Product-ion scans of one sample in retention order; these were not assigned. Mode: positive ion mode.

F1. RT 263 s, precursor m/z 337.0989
strong (>30%): 337.103
medium (5-30%): 335.179 335.212
weak (<5%): 257.250 293.206 302.172 183.098 313.100 247.095 169.079 217.988 149.095 221.108 271.105 296.165 124.083 181.161 199.096 228.056 291.150 302.197 319.220 147.077 171.091 175.090 221.081 287.117 301.177

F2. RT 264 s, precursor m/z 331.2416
strong (>30%): 149.059 293.211 150.064 211.131
medium (5-30%): 193.121 105.033 163.113 295.222 294.216 311.220 125.095 275.196 155.108 121.063 171.101 210.123 277.185 329.175 247.202 277.216 157.089 147.082 171.070 271.194 296.229 319.156 263.093 119.087

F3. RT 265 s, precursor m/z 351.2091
strong (>30%): 351.213
medium (5-30%): 349.193 335.190 295.225 159.114 293.172 91.055 151.095 157.102 165.052 244.072 189.122 215.144 331.104 333.203 177.092 289.223 295.197 153.086 257.084 309.187 321.166 121.058 133.102 135.079 137.134 187.107 193.168

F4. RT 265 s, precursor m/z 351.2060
strong (>30%): 349.197 173.120
medium (5-30%): 349.163 222.116 183.098 314.164 153.090 334.669 182.990 205.087 253.200 255.099 293.199 107.089 197.131 241.192 274.129 289.211 131.075 177.132 249.195 271.177 161.023 180.100 207.106 209.116 227.123 239.054

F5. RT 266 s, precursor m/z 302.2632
strong (>30%): 266.247
medium (5-30%): 267.250 236.236 225.150 183.174 284.255
weak (<5%): 237.239 264.233 235.227 248.238 113.059 249.222 223.206 107.073 211.069 207.136 249.193 97.060 147.068 234.220 122.001 205.087 267.154 293.151 179.996 243.141 109.103 195.135

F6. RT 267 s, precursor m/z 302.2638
strong (>30%): 266.248
medium (5-30%): 267.250 236.235 183.172 254.253 264.234 109.102 234.221 127.074
weak (<5%): 249.216 250.223 261.100 248.236 106.066 225.153 285.270 268.259 284.258 142.162 285.092 157.119 135.100 300.181 107.074 113.064 184.180 208.105 239.183

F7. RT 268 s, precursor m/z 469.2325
strong (>30%): 469.238
medium (5-30%): 467.262 261.107 467.224 417.263 263.112 453.241 435.270 111.076 115.077 123.082 340.210 467.317 431.319 123.119 177.127 99.049 139.078 227.159 449.296 159.046 433.218 125.059 127.003 183.106 242.150 245.135 268.258

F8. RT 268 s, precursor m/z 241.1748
strong (>30%): 163.074 105.035 125.096 164.076
medium (5-30%): 107.085 207.138 228.092 184.084 95.048 128.062 144.110 99.043 135.117 220.083 225.137 151.996 141.069 143.107 101.951 109.100 121.099 139.111 141.090 175.153 195.135 221.150 221.226 222.188

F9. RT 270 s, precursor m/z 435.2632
strong (>30%): 435.270
medium (5-30%): 433.255 227.127 229.144 225.078 399.243 275.166 129.088 273.148 415.658 257.129 166.085 231.134 236.029 350.934 358.766
weak (<5%): 121.061 141.071 195.102 196.122 205.053 259.134 266.136 127.980 141.114 155.090 179.083 215.147

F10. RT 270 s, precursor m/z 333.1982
strong (>30%): 149.059
medium (5-30%): 333.201 150.064 105.034 106.038 139.079 244.078 293.165 124.957 209.147 314.125 331.191 137.099 195.137 226.006 120.091 156.111 163.111 172.132 232.169 296.124 296.212 105.067 126.064 127.081 133.102 169.148 187.147

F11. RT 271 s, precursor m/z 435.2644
strong (>30%): 435.268
medium (5-30%): 229.143 227.124 213.111 245.140 111.079 433.258 286.215 399.234 417.305 304.669 333.198 205.025 433.208 309.166 105.033 234.149 242.122 249.177 321.208 390.241 391.276 107.089 134.104 163.068 179.109 197.114 204.112

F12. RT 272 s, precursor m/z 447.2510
strong (>30%): 429.247 241.142 227.127 411.234 259.152 430.250
medium (5-30%): 245.139 149.059 149.023 260.157 412.239 413.250 171.097 185.118 445.246 228.128 395.239 125.096 431.252 194.092 263.132 105.069 242.144 183.138 414.267 139.111 203.131 105.032

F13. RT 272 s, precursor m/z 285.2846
strong (>30%): 285.289 240.231
medium (5-30%): 241.234 251.202 113.058
weak (<5%): 101.059 99.045 131.050 131.086 145.124 248.067 283.150 127.077 155.105 167.138 109.100 153.126 167.106 173.094 180.092 199.986 247.085 249.185 158.105 163.078 238.145 187.164 189.108

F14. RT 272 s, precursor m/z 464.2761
strong (>30%): 429.246 193.084 245.140 259.152 237.070 149.058 241.141
medium (5-30%): 430.252 341.097 149.022 105.033 411.239 464.271 143.105 227.126 139.111 289.179 293.145 172.791 185.135 328.155 150.070 209.152 197.011 207.136 275.180 305.183 307.221

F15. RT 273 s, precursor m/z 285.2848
strong (>30%): 285.288 240.231
medium (5-30%): 241.234
weak (<5%): 248.170 107.087 121.102 241.105 243.222 219.090 183.068 283.151 271.181 173.156 207.099 249.148 170.109 265.245 283.191 127.068 141.956 109.069 153.091 165.129 197.128 205.158 207.137 229.213 265.096

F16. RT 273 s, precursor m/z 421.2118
strong (>30%): 421.218
medium (5-30%): 419.238 233.112 217.142 327.226 282.169 194.136 367.247 109.104 227.165 219.078 237.146 251.126 176.036 143.095 184.092 211.093 286.141 385.252 261.103 277.099 318.151 369.242 403.207 181.126 219.137 227.123 307.155

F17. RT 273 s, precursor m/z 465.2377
strong (>30%): 465.244
medium (5-30%): 463.265 431.277 241.141 184.076 238.080 463.300 125.099 193.088 259.186 333.203 105.074 123.084 163.083 265.135 119.091 263.122 378.224 117.067 131.086 228.132 238.992 323.075 444.210 463.231 149.015 196.139 238.941

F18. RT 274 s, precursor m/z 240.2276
strong (>30%): 240.231 163.074 105.033
medium (5-30%): 223.170 106.039 143.105 109.100 131.002 164.079 205.124 107.082 134.101 199.079 225.069 135.121 193.099 235.051 186.102 187.071 201.101 223.137 127.113 155.149 199.051
weak (<5%): 165.075 177.167 181.118 196.013

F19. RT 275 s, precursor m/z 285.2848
strong (>30%): 285.285 240.232
medium (5-30%): 283.146 241.237 125.098 247.128 283.184 247.166 111.079 263.015 117.071 155.142 213.105 249.177 106.089 123.097 135.122 157.119 126.097 181.123 193.121 202.103 214.096 215.059 251.192 116.908 129.052 138.100

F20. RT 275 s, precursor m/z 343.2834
strong (>30%): 240.231 163.075
medium (5-30%): 105.033 241.235 164.076 106.035 307.190
weak (<5%): 105.070 205.093 291.198 297.172 321.219 179.109 265.196 150.053 95.084 307.103 123.080 134.081 210.140 276.107 281.188 291.099 107.045 125.052 126.097 140.109 172.096

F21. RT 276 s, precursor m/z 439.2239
strong (>30%): 439.230
medium (5-30%): 437.249 407.239 423.277 253.150 293.209 436.275 279.207 357.171 370.259 393.154 281.135 340.191 342.126 99.041 163.119 179.072 179.103 187.147 211.095 282.172 139.112 147.048 159.963 227.123 240.100 251.183 273.148

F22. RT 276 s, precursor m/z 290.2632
strong (>30%): 288.289
medium (5-30%): 254.246 272.257
weak (<5%): 273.261 273.181 106.085 121.102 270.276 145.098 95.086 243.151 283.125

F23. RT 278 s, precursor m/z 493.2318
strong (>30%): 183.101 491.260 459.306 171.088 477.313 223.117 491.302 105.074 153.091 237.149 125.096 110.067 101.059 135.112 165.091 229.147 257.138 335.179 350.205 374.194 455.052 487.285 119.085 131.082 155.106 161.061 188.147 259.087

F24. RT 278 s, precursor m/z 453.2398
strong (>30%): 453.246
medium (5-30%): 451.278 123.079 141.088 419.243 163.110 265.143 451.228 191.106 223.139 233.076 322.214 413.261 450.246 113.100 107.085 437.245 284.123 267.122 127.075 189.089 227.127 183.109 199.115 249.184 260.138 281.168 347.187

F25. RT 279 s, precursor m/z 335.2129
strong (>30%): 150.062 149.061 333.320 183.136 333.171 279.218 261.222 111.079 151.068 173.115 225.146 296.141 305.138 228.094 248.139 315.077 171.114 207.135 263.202 315.123 105.030 106.040 132.065 141.090 199.104 235.135 91.053 179.106

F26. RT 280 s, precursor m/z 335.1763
strong (>30%): 335.180 150.061 149.059
medium (5-30%): 105.035 316.291 273.697 289.165 291.195 173.125 185.051 208.145 216.974 245.092 252.120 319.195 157.099 209.070 328.147 138.095 176.995 254.024 287.080 315.194 315.243 318.222 244.140 274.135 290.129

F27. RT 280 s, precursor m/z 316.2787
strong (>30%): 149.059 105.032
medium (5-30%): 150.061 280.266 279.193 233.187 278.181 125.096 189.112 93.069 139.073 275.093 279.145 214.212 97.031 113.123 135.114 245.039 253.891 279.248 283.262 314.135 161.096 180.145 251.194 159.097 160.121 177.096

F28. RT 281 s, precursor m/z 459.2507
strong (>30%): 253.143 441.247 227.127 423.238 271.155
medium (5-30%): 442.253 254.148 245.136 442.325 151.114 443.262 425.253 228.134 273.175 457.238 425.293 289.114 171.101 267.161 292.145 262.257 281.265 278.176 280.264 298.276 405.264 107.086 195.110

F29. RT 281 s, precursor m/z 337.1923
strong (>30%): 335.216 335.298
medium (5-30%): 317.288 335.185 299.274 311.144 184.141 223.090 275.203 232.097 294.190 334.306 239.241 246.214 105.070 266.100 316.288 121.065 125.097 127.097 149.027 169.048 212.003 240.118 261.190 279.125 283.162 317.200

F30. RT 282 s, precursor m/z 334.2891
strong (>30%): 149.059 316.283 334.293 317.286 298.275
medium (5-30%): 105.034 150.063 280.261 315.151 299.271 303.158 277.112 147.123 204.143 261.194 262.242 319.228 248.114 319.102 121.100 164.113 215.031 219.211 245.142 197.117 205.127 221.149 241.047

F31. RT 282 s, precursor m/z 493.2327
strong (>30%): 493.240
medium (5-30%): 267.155
weak (<5%): 459.289 461.244 229.044 476.267 491.293 227.099 295.156 473.286 137.057 370.163 125.057 235.099 364.129 151.117 225.144 261.121 133.122 183.101 263.203 456.211 460.306 490.248 109.102 172.117 246.145 445.258

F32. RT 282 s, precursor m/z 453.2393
strong (>30%): 453.245
medium (5-30%): 451.260 421.248 121.102 282.119 314.217 209.120 227.122 297.175 338.166 147.085 171.127 271.037 337.297 93.069 225.039 349.220
weak (<5%): 125.095 198.112 220.145 228.125 295.149 303.196 329.157 392.138 145.100 263.132 266.143

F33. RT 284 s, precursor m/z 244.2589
strong (>30%): 244.263
medium (5-30%): 183.109 210.072 215.098 155.053 189.045 224.122 103.056 117.015 129.057 181.083 156.020 226.117 149.132 189.138 105.035 155.070 189.111 206.068 211.078 235.071 111.082 163.106 192.069 207.137

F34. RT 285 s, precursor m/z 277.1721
strong (>30%): 277.176
medium (5-30%): 139.036 257.251 275.160 204.092 234.112 267.143 121.102 268.154 119.085 245.132 258.259 181.046 120.910 275.292 91.057 123.119 209.098 237.140 249.142 255.137 275.092 117.091 131.080 167.135 184.095 190.061 123.059

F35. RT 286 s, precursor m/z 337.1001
strong (>30%): 337.103
medium (5-30%): 335.220 335.181 233.115 185.124 236.092
weak (<5%): 151.112 139.113 91.053 153.125 197.117 211.064 105.070 301.231 334.160 123.118 127.075 140.114 166.116 187.150 308.142 319.194 129.093 190.124 195.060 275.197 293.210 157.099

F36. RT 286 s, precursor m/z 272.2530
strong (>30%): 254.246 255.250
medium (5-30%): 224.236 272.256 236.236 225.239 121.098
weak (<5%): 207.174 211.179 147.115 110.065 127.039 152.150 159.044 228.118 251.123 95.084 119.078 137.055 127.112 128.108 174.128 183.178 189.100 237.234 148.993 155.104 166.129

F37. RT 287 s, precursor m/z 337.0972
strong (>30%): 335.216
medium (5-30%): 321.173 176.979 249.145 273.161 321.202 247.131 109.102 149.131 151.109 175.153 237.090 259.109 139.080 189.127 206.085 227.135 291.112 131.085 239.967 293.208 297.145 301.209 107.019 169.081 221.193 239.054 243.175

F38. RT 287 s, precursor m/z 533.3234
strong (>30%): 373.219 515.320 345.225 355.209 359.244 374.229 245.136 387.235
medium (5-30%): 125.096 231.126 531.290 516.321 497.308 267.159 193.159 227.126 217.143 203.123 375.220 189.115 229.145 360.248 498.309 495.314 357.223 163.078 351.247 307.198

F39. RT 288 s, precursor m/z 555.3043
strong (>30%): 555.312
medium (5-30%): 539.358 245.134 553.334 535.328 107.083 369.262 117.067 147.082 227.163 307.188 503.340 553.279 537.337 277.209 131.084 177.087 279.195 521.339 145.100 211.167 326.177 379.249 127.120 217.076 305.214 456.967 481.356

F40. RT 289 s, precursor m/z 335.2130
strong (>30%): 149.058 150.062 333.202 316.287 279.230
medium (5-30%): 317.294 151.063 143.107 316.158 333.164 324.140 274.155 317.179 122.067 137.023 137.095 211.012 275.114 298.207 195.098 243.198 249.117 125.124 173.117 197.028 261.223 285.062 305.169

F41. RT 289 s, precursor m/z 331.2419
strong (>30%): 149.059
medium (5-30%): 105.033 293.206 277.214 295.227 150.061 113.093 295.188 279.232 203.082 155.104 259.180 107.086 176.986 251.199 281.165 203.133 218.890 185.115 194.997 253.118 123.081 125.061 161.061 183.137 193.085 95.086 100.084

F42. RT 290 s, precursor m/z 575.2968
strong (>30%): 227.128 387.199 401.216 539.283 557.296 415.238 365.135 125.094 337.103 369.187 383.205 261.109 370.192 558.302
medium (5-30%): 402.218 213.115 388.202 338.105 573.326 335.215 540.291 555.349 199.097 521.358 171.100 305.167 334.175 397.225

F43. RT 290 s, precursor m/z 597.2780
strong (>30%): 267.156 288.282 594.372 595.298 351.203 595.349 231.113 422.209 109.064 147.116 213.082 213.114 538.471 594.272 261.145 306.929 151.114 226.048 343.150 416.716 559.337 111.081 233.083 245.272 285.098 351.177 387.146 401.229

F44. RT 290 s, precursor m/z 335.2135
strong (>30%): 316.284 150.061 333.202 317.283 105.034 149.058 298.276 301.217
medium (5-30%): 223.824 280.263 197.025 273.221 290.238 143.093 331.216 145.100 292.168 191.111 205.084 281.235 296.066 299.198 313.139 227.155 306.108 171.033 225.167 319.191

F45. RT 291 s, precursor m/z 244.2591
strong (>30%): 244.263
medium (5-30%): 137.059 155.069
weak (<5%): 127.076 135.084 173.081 174.134 95.086 207.102 223.025 226.253 179.090 225.239 174.076 208.136 165.162 185.132 204.100 109.067 207.134 241.865 125.092 127.117 138.060 141.095 139.074 166.085 184.130

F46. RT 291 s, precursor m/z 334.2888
strong (>30%): 149.059 316.285 334.293 150.062
medium (5-30%): 105.031 251.233 317.286 106.038 153.091 298.275 183.141 195.104 332.311 161.129 301.175 173.081 235.096 169.123 214.102 263.167 312.155 119.083 218.108 297.216 153.126 279.223 323.153 137.060

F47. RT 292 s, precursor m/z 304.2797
strong (>30%): 304.284 286.273
medium (5-30%): 268.263 287.276 113.058
weak (<5%): 109.100 251.238 285.143 267.193 145.085 171.099 269.265 135.117 238.251 268.196 186.134 191.105 233.221 270.264 225.221 250.253 285.206 105.070 133.099 147.113 256.262 298.155 95.086

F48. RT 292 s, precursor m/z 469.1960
strong (>30%): 467.294 467.255 147.117 367.178 409.180 261.106 195.095 180.108 417.265 428.187 213.160 349.159 95.050 431.290 267.154 173.133 273.093 105.070 127.075 153.093 165.126 239.085 249.148 435.275 193.010 343.220 386.134 407.231

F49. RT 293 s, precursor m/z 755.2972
strong (>30%): 755.306
medium (5-30%): 195.117 117.069 752.434 304.290 243.169 125.092 455.204 609.350 753.431 295.040 363.178 507.969 675.046 371.852 527.137 611.347 151.073 165.126 193.091 297.693 583.273 640.327 217.152 242.165 265.077 349.206 370.190

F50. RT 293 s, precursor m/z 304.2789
strong (>30%): 304.283
medium (5-30%): 286.274 268.263 269.264 256.261 287.278
weak (<5%): 109.060 123.044 107.082 251.232 261.106 302.143 250.252 151.083 111.082 249.186 113.134 122.087 163.076 259.173 126.100 199.082 228.107 295.133 268.122 286.235 108.089 137.092

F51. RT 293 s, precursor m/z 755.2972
strong (>30%): 751.381 195.116 604.348 455.205 546.632 365.138 548.311 630.305 253.052 447.261 95.048 229.024 474.234 516.189 128.063 339.212 753.459 121.063 157.069 502.606 143.087 442.004 513.919 125.095 168.088 203.127 299.156 489.975

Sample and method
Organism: Homo sapiens
MS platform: maXis
Run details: material: skin swab
Project: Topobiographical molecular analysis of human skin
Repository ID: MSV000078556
